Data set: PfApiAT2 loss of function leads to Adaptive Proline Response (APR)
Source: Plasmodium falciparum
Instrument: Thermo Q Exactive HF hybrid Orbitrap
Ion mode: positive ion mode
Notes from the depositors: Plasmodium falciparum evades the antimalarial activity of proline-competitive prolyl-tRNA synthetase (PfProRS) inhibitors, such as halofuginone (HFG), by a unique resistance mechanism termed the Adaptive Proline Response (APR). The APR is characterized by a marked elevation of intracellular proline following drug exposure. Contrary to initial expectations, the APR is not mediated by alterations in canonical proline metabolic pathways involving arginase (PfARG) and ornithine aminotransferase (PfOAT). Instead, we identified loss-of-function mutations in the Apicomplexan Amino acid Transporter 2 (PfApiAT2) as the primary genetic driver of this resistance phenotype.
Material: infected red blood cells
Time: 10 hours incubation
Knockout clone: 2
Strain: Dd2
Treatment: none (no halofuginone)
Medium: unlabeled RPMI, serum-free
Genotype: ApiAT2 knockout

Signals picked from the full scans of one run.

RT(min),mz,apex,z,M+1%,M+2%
2.58,158.027,3.6e6,-,-,-
2.62,124.087,5.4e6,-,-,-
2.63,158.027,3.9e6,-,-,-
2.74,158.027,4.0e6,-,-,-
2.81,355.063,1.0e7,1,21,4
2.82,186.222,3.3e7,1,13,-
2.84,127.050,8.6e6,-,-,-
2.86,267.097,6.1e6,1,13,2
2.86,120.045,4.1e6,1,8,-
2.95,616.175,9.7e7,-,-,-
2.95,614.180,6.1e6,-,-,-
2.95,653.157,4.3e6,-,-,-
2.95,654.150,3.6e6,1,36,8
3.00,617.178,4.0e7,1,21,-
3.00,652.152,1.1e7,-,-,-
3.09,669.179,3.8e7,1,42,35
3.34,113.035,7.1e6,1,4,2
3.40,124.087,5.2e6,1,7,-
3.52,158.027,4.5e6,-,-,-
3.55,114.092,3.5e6,-,-,-
3.64,80.049,9.2e6,-,-,-
3.64,158.027,4.4e6,-,-,-
3.67,80.049,1.3e7,1,6,-
3.69,158.027,4.2e6,-,-,-
3.70,80.049,1.6e7,1,6,-
3.71,80.049,1.3e7,1,7,-
3.71,158.027,4.3e6,-,-,-
3.74,124.039,4.6e6,-,-,-
3.76,80.049,1.2e7,-,-,-
3.76,124.087,4.1e6,-,-,-
3.78,124.039,5.2e6,-,-,-
3.80,80.049,8.7e6,-,-,-
3.80,158.027,4.7e6,-,-,-
3.80,124.087,4.1e6,-,-,-
3.83,124.087,4.9e6,-,-,-
3.83,123.056,4.1e6,-,-,-
3.87,124.087,4.7e6,-,-,-
3.94,124.087,4.6e6,1,7,-
3.94,194.067,5.8e6,-,-,-
4.00,664.197,6.1e6,1,41,10
